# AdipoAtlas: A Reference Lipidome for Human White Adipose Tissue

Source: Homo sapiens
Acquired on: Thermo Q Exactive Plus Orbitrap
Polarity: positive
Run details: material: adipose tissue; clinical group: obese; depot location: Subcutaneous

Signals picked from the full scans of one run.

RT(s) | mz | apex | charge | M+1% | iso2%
353 | 164.093 | 5.7e5 | - | - | -
353 | 217.050 | 5.2e5 | - | - | -
353 | 515.006 | 5.2e5 | - | - | -
353 | 487.389 | 3.3e6 | 1 | 30 | -
353 | 487.299 | 1.6e6 | 2 | 52 | -
353 | 785.505 | 1.5e6 | 2 | 76 | -
353 | 719.466 | 1.5e6 | 2 | 84 | -
353 | 169.108 | 8.8e5 | - | - | -
353 | 222.055 | 7.8e5 | - | - | -
353 | 799.520 | 6.8e5 | 1 | 42 | -
353 | 183.088 | 5.2e5 | - | - | -
354 | 175.098 | 1.0e6 | - | - | -
355 | 161.082 | 1.8e6 | - | - | -
355 | 202.109 | 8.7e5 | 1 | 10 | -
355 | 173.082 | 4.9e5 | - | - | -
355 | 156.077 | 7.0e5 | 1 | 8 | 31
356 | 161.082 | 1.6e6 | - | - | -
359 | 187.057 | 1.6e6 | - | - | -
359 | 763.492 | 1.4e6 | 2 | 74 | -
359 | 198.989 | 9.3e5 | - | - | -
359 | 474.291 | 8.6e5 | 2 | 33 | -
359 | 785.505 | 7.9e5 | 2 | 71 | -
359 | 719.465 | 7.3e5 | 2 | 67 | -
359 | 452.277 | 5.0e5 | 2 | 42 | -
359 | 151.098 | 2.1e6 | - | - | -
359 | 209.039 | 1.1e6 | - | - | -
359 | 167.129 | 9.5e5 | - | - | -
359 | 175.095 | 7.8e5 | - | - | -
359 | 765.969 | 5.7e5 | 2 | 58 | -
359 | 487.389 | 5.4e5 | - | - | -
359 | 157.083 | 5.4e5 | - | - | -
360 | 222.005 | 3.5e6 | - | - | -
360 | 426.987 | 3.4e6 | - | - | -
360 | 280.954 | 2.9e6 | - | - | -
360 | 366.975 | 2.8e6 | - | - | -
360 | 362.957 | 2.3e6 | - | - | -
360 | 202.969 | 2.3e6 | - | - | -
360 | 271.972 | 2.2e6 | - | - | -
360 | 448.978 | 2.1e6 | - | - | -
360 | 244.954 | 2.0e6 | - | - | -
360 | 768.447 | 1.6e6 | 2 | 70 | -
360 | 247.004 | 1.5e6 | - | - | -
360 | 164.920 | 1.3e6 | - | - | -
360 | 530.981 | 1.2e6 | - | - | -
360 | 329.007 | 1.1e6 | - | - | -
360 | 282.949 | 1.1e6 | - | - | -
360 | 369.113 | 1.1e6 | - | - | -
360 | 353.975 | 1.1e6 | - | - | -
360 | 435.979 | 9.3e5 | - | - | -
360 | 364.952 | 8.5e5 | - | - | -
360 | 517.982 | 8.1e5 | - | - | -
360 | 408.959 | 7.5e5 | - | - | -
360 | 526.963 | 7.5e5 | - | - | -
360 | 228.983 | 7.2e5 | - | - | -
360 | 363.954 | 6.4e5 | - | - | -
360 | 189.970 | 6.3e5 | - | - | -
360 | 724.420 | 6.0e5 | 2 | 108 | -
360 | 612.984 | 5.9e5 | - | - | -
360 | 367.951 | 5.8e5 | - | - | -
360 | 347.131 | 5.7e5 | - | - | -
360 | 281.952 | 5.7e5 | - | - | -
360 | 326.957 | 5.5e5 | - | - | -
360 | 411.009 | 5.3e5 | - | - | -
360 | 246.951 | 5.2e5 | - | - | -
360 | 599.985 | 4.8e5 | - | - | -
360 | 293.009 | 5.4e5 | - | - | -
361 | 202.109 | 6.8e5 | - | - | -
362 | 172.980 | 1.8e6 | - | - | -
362 | 595.974 | 2.3e6 | - | - | -
362 | 350.989 | 2.0e6 | - | - | -
362 | 912.995 | 2.0e6 | - | - | -
362 | 432.987 | 1.8e6 | - | - | -
362 | 953.996 | 1.7e6 | - | - | -
362 | 667.487 | 1.4e6 | - | - | -
362 | 982.970 | 1.0e6 | - | - | -
362 | 877.012 | 9.3e5 | - | - | -
362 | 736.960 | 9.1e5 | - | - | -
362 | 340.056 | 8.7e5 | - | - | -
362 | 268.983 | 8.7e5 | - | - | -
362 | 1036.501 | 8.1e5 | - | - | -
362 | 514.984 | 8.0e5 | - | - | -
362 | 272.006 | 7.1e5 | - | - | -
362 | 490.963 | 5.6e5 | - | - | -
363 | 241.975 | 1.7e6 | - | - | -
364 | 625.984 | 3.3e6 | - | - | -
364 | 433.020 | 2.5e6 | - | - | -
364 | 186.990 | 2.5e6 | - | - | -
364 | 268.988 | 2.5e6 | - | - | -
364 | 269.008 | 2.3e6 | - | - | -
364 | 351.012 | 2.2e6 | - | - | -
364 | 515.027 | 1.9e6 | - | - | -
364 | 351.010 | 1.5e6 | - | - | -
364 | 871.993 | 1.4e6 | - | - | -
364 | 187.001 | 1.1e6 | - | - | -
364 | 258.053 | 1.1e6 | - | - | -
364 | 994.997 | 1.1e6 | - | - | -
364 | 626.486 | 1.1e6 | - | - | -
364 | 515.024 | 1.0e6 | - | - | -
364 | 1144.031 | 9.6e5 | - | - | -
364 | 268.854 | 9.4e5 | - | - | -
